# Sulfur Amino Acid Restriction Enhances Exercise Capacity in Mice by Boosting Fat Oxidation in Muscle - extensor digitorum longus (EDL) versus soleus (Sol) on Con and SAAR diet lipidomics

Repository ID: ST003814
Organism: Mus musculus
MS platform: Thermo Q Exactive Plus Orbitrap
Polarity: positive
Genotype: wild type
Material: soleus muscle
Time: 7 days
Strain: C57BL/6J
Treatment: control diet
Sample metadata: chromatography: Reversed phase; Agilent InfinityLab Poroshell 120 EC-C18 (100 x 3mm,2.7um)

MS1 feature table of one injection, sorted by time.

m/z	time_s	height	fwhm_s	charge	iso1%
976.759	1048	2.6e5	24	-	-
883.699	1050	1.5e6	13	1	51
960.821	1050	1.4e6	17	1	62
948.821	1050	1.3e6	13	1	67
590.493	1050	1.1e6	25	1	49
860.676	1050	8.0e5	18	1	67
748.789	1050	6.7e5	11	1	54
964.780	1050	6.0e5	17	1	72
908.780	1050	5.6e5	27	-	-
844.709	1050	3.6e5	13	-	-
841.690	1050	3.3e5	20	1	64
964.908	1050	3.2e5	205	-	-
670.540	1050	3.0e5	8	-	-
832.701	1051	6.8e5	27	1	62
917.763	1051	5.0e5	15	-	-
568.566	1051	3.1e5	27	-	-
767.442	1051	2.6e5	10	-	-
634.650	1051	2.5e5	11	-	-
737.748	1052	1.3e6	10	1	47
672.626	1052	6.7e5	8	1	42
751.763	1052	6.3e5	10	-	-
501.430	1052	3.5e5	7	-	-
583.565	1052	3.1e5	7	-	-
264.268	1052	2.7e5	8	-	-
908.733	1054	3.8e5	18	-	-
794.685	1054	3.8e5	14	-	-
511.242	1054	3.3e5	7	-	-
814.690	1054	3.0e5	8	-	-
343.054	1054	2.8e5	6	-	-
724.488	1055	1.8e6	8	1	45
623.367	1055	1.8e6	8	1	40
778.534	1055	1.6e6	8	1	53
752.519	1055	1.5e6	8	1	47
780.550	1055	1.0e6	10	1	55
827.711	1055	9.8e5	17	1	58
916.759	1055	8.8e5	14	-	-
802.691	1055	8.8e5	10	1	44
682.429	1055	6.5e5	10	-	-
791.732	1055	5.2e5	127	-	-
737.483	1055	4.4e5	8	-	-
866.745	1055	4.2e5	14	-	-
745.616	1055	2.6e5	7	-	-
607.565	1056	2.5e6	10	1	49
858.717	1056	1.3e6	18	1	56
740.676	1056	1.3e6	10	1	49
712.644	1056	8.9e5	7	-	-
812.733	1056	7.7e5	10	1	49
563.575	1056	5.9e5	21	1	43
580.602	1056	5.8e5	21	1	46
341.304	1056	5.0e5	13	-	-
699.603	1056	4.9e5	119	1	53
661.537	1056	4.5e5	10	-	-
918.810	1056	3.6e5	21	-	-
647.558	1056	3.5e5	8	-	-
887.729	1056	2.8e5	7	-	-
874.749	1056	2.7e5	15	-	-
824.654	1058	9.5e5	10	1	62
934.800	1058	7.7e5	24	-	-
945.787	1058	4.0e5	18	-	-
946.807	1058	3.3e5	18	1	59
684.555	1058	3.3e5	10	-	-
613.570	1058	3.2e5	7	-	-
614.572	1058	2.6e5	7	-	-
272.245	1058	2.6e5	35	-	-
925.688	1058	2.5e5	10	-	-
974.837	1059	2.1e6	13	1	66
834.717	1059	1.9e6	26	-	-
986.837	1059	1.3e6	14	1	61
588.477	1059	1.3e6	31	-	-
744.612	1059	4.7e5	11	-	-
932.825	1059	4.3e5	20	-	-
976.816	1059	3.4e5	24	-	-
867.747	1059	2.8e5	15	-	-
383.315	1061	9.4e5	14	1	28
876.764	1061	5.9e5	26	1	61
791.498	1061	4.5e5	10	-	-
710.628	1062	2.1e6	7	1	55
687.552	1062	1.3e6	11	1	41
952.759	1062	1.1e6	32	1	71
549.487	1062	9.2e5	14	1	44
754.655	1062	6.8e5	10	1	55
808.702	1062	6.5e5	35	1	62
652.660	1062	5.1e5	8	-	-
821.722	1062	5.1e5	13	1	52
908.826	1062	4.1e5	10	1	58
748.626	1062	2.7e5	7	-	-
696.685	1062	2.4e5	10	-	-
257.226	1062	2.4e5	10	-	-
409.330	1063	1.4e6	14	1	32
756.612	1063	1.3e6	11	1	53
577.518	1063	8.9e5	10	1	47
723.623	1063	7.2e5	10	1	41
818.734	1063	7.1e5	33	1	59
577.591	1063	5.6e5	24	-	-
594.618	1063	5.4e5	25	-	-
724.644	1063	4.9e5	10	1	59
922.842	1063	2.6e5	6	-	-
933.828	1063	2.6e5	21	-	-
958.806	1065	1.5e6	13	1	63
892.759	1065	1.5e6	14	1	59
955.778	1065	7.6e5	39	-	-
867.705	1065	5.9e5	17	1	56
770.628	1065	4.7e5	10	1	46
664.696	1065	4.6e5	29	-	-
657.993	1065	3.6e5	194	-	-
547.472	1065	3.3e5	22	-	-
951.703	1065	2.7e5	7	-	-
884.733	1066	1.9e6	17	1	61
954.810	1066	4.2e5	14	-	-
793.609	1066	3.8e5	14	-	-
971.801	1066	2.7e5	22	-	-
814.775	1066	2.6e5	73	-	-
851.752	1066	2.5e5	17	-	-
437.362	1066	2.4e5	8	-	-
529.461	1068	1.5e6	8	1	36
835.720	1068	1.1e6	26	-	-
595.940	1068	8.1e5	229	-	-
749.546	1068	5.2e5	8	-	-
705.500	1068	2.8e5	8	-	-
903.783	1068	2.7e5	24	-	-
800.652	1068	2.5e5	6	-	-
736.644	1069	1.6e6	7	1	47
814.669	1069	1.3e6	10	1	66
713.567	1069	1.1e6	11	1	49
575.503	1069	1.1e6	14	1	36
664.659	1069	8.1e5	14	-	-
699.595	1069	6.7e5	8	1	54
893.721	1069	6.0e5	20	1	63
749.639	1069	5.2e5	10	1	37
780.671	1069	4.6e5	13	-	-
435.346	1069	4.2e5	10	-	-
786.413	1069	4.1e5	11	-	-
806.620	1069	3.2e5	15	-	-
826.670	1069	3.1e5	6	-	-
595.621	1069	2.9e5	20	-	-
805.748	1069	2.6e5	84	-	-
790.690	1070	2.4e6	11	1	53
852.728	1070	7.5e5	18	-	-
699.547	1070	7.1e5	8	1	48
847.737	1070	6.0e5	13	1	61
863.536	1070	6.0e5	10	1	38
978.774	1070	5.2e5	28	1	75
750.659	1070	3.3e5	10	-	-
782.628	1070	3.1e5	11	-	-
572.524	1070	3.1e5	13	-	-
854.728	1070	2.5e5	10	-	-
578.595	1070	2.5e5	14	-	-
919.736	1070	2.4e5	17	-	-
670.597	1072	2.0e6	10	1	36
918.775	1072	1.6e6	13	1	60
950.837	1072	8.6e5	13	1	63
786.651	1072	7.5e5	10	1	60
800.669	1072	5.5e5	8	1	54
902.779	1072	4.0e5	28	-	-
828.650	1072	3.7e5	8	1	55
269.226	1072	2.8e5	21	-	-
959.844	1072	2.8e5	18	-	-
910.748	1073	2.5e6	14	1	66
885.714	1073	1.2e6	13	1	56
758.629	1073	1.1e6	15	1	53
873.752	1073	3.2e5	14	-	-
860.878	1073	2.5e5	10	-	-
659.599	1073	2.4e5	84	-	-
843.706	1075	8.7e5	14	1	52
829.727	1075	7.6e5	18	-	-
900.741	1075	7.0e5	11	1	50
980.826	1075	5.0e5	13	1	82
369.351	1075	4.1e5	17	-	-
573.487	1075	3.9e5	45	-	-
314.247	1075	3.3e5	22	-	-
956.789	1076	1.4e6	26	1	67
818.720	1076	8.0e5	10	1	60
589.481	1076	7.0e5	31	-	-
762.660	1076	5.7e5	8	-	-
601.518	1076	4.0e5	61	-	-
739.584	1076	3.8e5	7	-	-
976.853	1077	1.9e6	11	1	59
602.492	1077	1.7e6	18	1	41
962.836	1077	9.2e5	18	1	67
816.705	1077	7.8e5	13	1	55
669.629	1077	5.2e5	77	-	-
947.803	1077	4.9e5	13	-	-
936.818	1077	4.3e5	21	-	-
522.560	1077	3.8e5	8	-	-
852.764	1077	2.6e5	24	-	-
255.210	1077	2.6e5	18	-	-
988.853	1079	1.2e6	15	1	65
271.241	1079	1.2e6	38	-	-
930.810	1079	7.6e5	20	1	60
300.231	1079	4.3e5	18	-	-
948.821	1079	3.4e5	20	1	73
746.628	1080	2.1e6	11	1	53
626.571	1080	6.4e5	11	1	40
962.677	1080	4.5e5	8	1	70
615.497	1080	3.1e5	46	-	-
944.791	1080	3.0e5	28	-	-
437.471	1080	2.7e5	15	-	-
544.508	1082	2.5e6	13	1	43
527.482	1082	6.9e5	11	1	31
878.779	1082	6.1e5	22	1	54
